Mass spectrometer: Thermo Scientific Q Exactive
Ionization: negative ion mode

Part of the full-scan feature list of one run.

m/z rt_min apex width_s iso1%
122.061 15.36 4.2e4 23 -
88.040 15.37 9.5e4 21 -
134.865 15.37 9.5e4 12 -
151.051 15.37 5.1e4 21 -
219.087 15.37 4.4e4 28 -
165.067 15.37 3.8e4 13 -
111.020 15.38 3.7e5 7 -
158.082 15.38 3.4e5 2 -
128.035 15.38 3.2e5 7 -
293.176 15.38 3.0e5 2 18
98.025 15.38 2.7e5 9 -
172.098 15.38 2.4e5 2 -
144.067 15.38 2.3e5 2 -
159.066 15.38 2.2e5 9 -
171.066 15.38 2.1e5 2 -
116.035 15.38 2.0e5 3 -
130.051 15.38 2.0e5 2 -
131.071 15.38 2.0e5 10 -
145.051 15.38 1.9e5 353 -
124.052 15.38 1.6e5 4 -
173.082 15.38 1.6e5 2 -
132.868 15.38 1.6e5 56 -
187.098 15.38 1.5e5 4 -
224.166 15.38 1.3e5 2 -
145.087 15.38 1.2e5 7 -
99.047 15.38 1.2e5 4 -
112.041 15.38 1.2e5 13 -
186.113 15.38 1.1e5 2 -
242.176 15.38 1.0e5 4 -
137.036 15.38 1.0e5 17 -
213.150 15.38 9.6e4 7 -
271.228 15.38 9.3e4 2 -
118.051 15.38 8.9e4 9 -
297.243 15.38 8.8e4 12 -
221.155 15.38 8.1e4 2 -
159.103 15.38 8.0e4 9 -
127.077 15.38 7.8e4 5 -
173.118 15.38 7.3e4 2 -
110.036 15.38 7.1e4 4 -
142.051 15.38 7.1e4 4 -
243.124 15.38 6.9e4 6 -
201.113 15.38 6.4e4 7 -
197.082 15.38 5.4e4 2 -
352.213 15.38 5.4e4 2 -
105.955 15.38 5.4e4 20 -
110.025 15.38 5.4e4 14 -
127.015 15.38 5.2e4 2 -
162.020 15.38 5.0e4 4 -
215.051 15.38 5.0e4 4 -
213.113 15.38 4.9e4 4 -
201.150 15.38 4.9e4 2 -
155.108 15.38 4.8e4 4 -
154.087 15.38 4.7e4 2 -
225.113 15.38 4.5e4 5 -
83.001 15.38 4.5e4 3 -
217.108 15.38 4.5e4 9 -
152.047 15.38 4.3e4 2 -
187.134 15.38 4.2e4 7 -
227.129 15.38 4.2e4 4 -
107.036 15.38 4.1e4 4 -
239.129 15.38 4.0e4 6 -
125.055 15.38 3.9e4 2 -
92.025 15.38 3.9e4 15 -
241.108 15.38 3.8e4 20 -
139.051 15.38 3.8e4 20 -
147.066 15.38 3.7e4 10 -
169.051 15.38 3.6e4 10 -
257.140 15.38 3.5e4 14 -
215.129 15.38 3.4e4 9 -
141.030 15.38 3.4e4 5 -
140.072 15.38 3.3e4 13 -
166.087 15.38 3.3e4 2 -
305.023 15.38 3.2e4 9 -
168.103 15.38 3.2e4 9 -
141.092 15.38 3.2e4 6 -
136.863 15.39 4.2e4 12 -
117.075 15.42 4.5e4 21 -
226.801 15.42 3.5e4 9 -
224.803 15.43 6.7e4 14 -
134.866 15.43 6.6e4 15 -
205.072 15.43 5.4e4 23 -
83.001 15.43 4.2e4 20 -
116.973 15.43 3.4e4 14 -
140.964 15.44 2.1e5 8 -
141.071 15.45 1.8e5 6 -
184.098 15.45 1.2e5 19 -
130.059 15.45 3.7e4 24 -
132.982 15.51 4.4e4 11 -
505.988 15.51 3.2e4 18 -
96.960 15.52 3.7e5 13 -
97.000 15.53 1.2e5 7 -
133.051 15.53 8.9e4 30 -
156.997 15.53 5.2e4 6 -
174.992 15.54 2.2e5 15 -
96.939 15.54 1.3e5 2 -
215.838 15.55 1.6e5 15 -
129.019 15.55 1.1e5 28 -
298.932 15.55 7.6e4 24 -
217.836 15.55 7.1e4 13 -
115.004 15.55 6.4e4 26 -
205.035 15.55 6.0e4 7 -
189.040 15.55 3.7e4 10 -
118.999 15.55 3.3e4 8 -
96.976 15.56 1.6e5 12 -
163.025 15.56 1.1e5 8 -
98.972 15.56 9.0e4 6 -
136.892 15.56 6.5e4 5 -
173.009 15.56 6.2e4 16 -
456.846 15.56 3.6e4 7 -
171.911 15.56 3.1e4 4 -
134.895 15.57 2.1e5 5 -
158.939 15.57 1.8e5 23 -
314.905 15.57 1.8e5 8 -
99.926 15.57 1.8e5 7 -
117.929 15.57 1.4e5 5 -
140.963 15.57 1.3e5 3 -
143.916 15.57 1.1e5 7 -
336.887 15.57 1.0e5 12 -
177.040 15.57 6.5e4 24 -
434.864 15.57 6.3e4 6 -
272.883 15.57 6.1e4 5 -
114.934 15.57 5.9e4 5 -
254.959 15.57 5.4e4 7 -
532.841 15.57 3.7e4 6 -
216.928 15.58 3.7e5 12 -
116.935 15.58 1.8e5 56 -
197.895 15.58 1.2e5 4 -
412.882 15.58 8.9e4 6 -
274.872 15.58 8.6e4 5 -
334.880 15.58 3.7e4 7 -
356.862 15.58 3.4e4 12 -
161.914 15.58 3.4e4 7 -
159.939 15.58 3.3e4 28 -
178.884 15.58 3.3e4 5 -
159.965 15.59 1.9e5 25 -
292.924 15.59 1.4e5 7 -
198.918 15.59 8.2e4 10 -
236.903 15.59 5.6e4 8 -
314.880 15.59 4.4e4 6 -
140.977 15.59 4.3e4 10 -
158.925 15.59 4.0e4 7 -
279.233 15.59 3.5e4 21 -
102.056 15.60 1.4e5 29 -
165.078 15.60 9.8e4 7 -
179.056 15.60 6.9e4 13 -
242.080 15.60 5.9e4 6 -
80.963 15.60 4.9e4 12 -
434.266 15.60 3.9e4 2 -
168.043 15.60 3.8e4 6 -
152.083 15.60 3.2e4 4 -
254.913 15.62 3.1e5 10 -
234.914 15.63 5.8e4 38 -
78.982 15.63 5.8e4 6 -
301.217 15.64 6.1e4 25 -
303.233 15.64 5.0e4 30 -
191.105 15.66 4.9e4 4 -
154.941 15.66 4.3e4 6 -
280.910 15.67 4.3e4 35 -
97.001 15.68 1.7e5 6 -
252.924 15.69 1.0e5 133 -
198.983 15.70 3.5e4 47 -
141.071 15.71 1.0e5 7 -
154.940 15.71 6.0e4 6 -
78.937 15.71 5.8e4 15 -
155.064 15.71 4.9e4 6 -
346.260 15.72 1.2e5 5 -
196.073 15.72 4.0e4 26 -
175.946 15.72 3.9e4 130 -
127.051 15.72 3.9e4 27 -
171.087 15.72 3.6e4 11 -
94.951 15.72 3.6e4 10 -
135.045 15.74 1.5e5 23 -
151.061 15.74 1.0e5 13 -
390.294 15.74 8.8e4 23 -
417.322 15.74 8.5e4 18 30
118.051 15.74 7.4e4 2 -
92.034 15.74 7.1e4 2 -
139.020 15.74 6.8e4 2 -
137.061 15.74 6.4e4 3 -
221.067 15.74 5.4e4 27 -
109.030 15.74 3.7e4 2 -
131.083 15.74 3.6e4 25 -
391.021 15.74 3.2e4 5 -
164.072 15.75 1.4e5 4 -
124.052 15.75 1.4e5 4 -
145.098 15.75 1.1e5 4 -
269.212 15.75 1.1e5 3 -
297.243 15.75 9.1e4 4 -
271.228 15.75 7.8e4 4 -
124.040 15.75 7.6e4 4 -
191.113 15.75 6.9e4 4 -
224.166 15.75 6.4e4 2 -
144.045 15.75 5.9e4 4 -
158.082 15.75 5.1e4 4 -
144.067 15.75 4.9e4 4 -
175.118 15.75 4.7e4 5 -
125.036 15.75 4.6e4 4 -
173.118 15.75 4.5e4 3 -
172.098 15.75 4.3e4 4 -
221.155 15.75 3.5e4 4 -
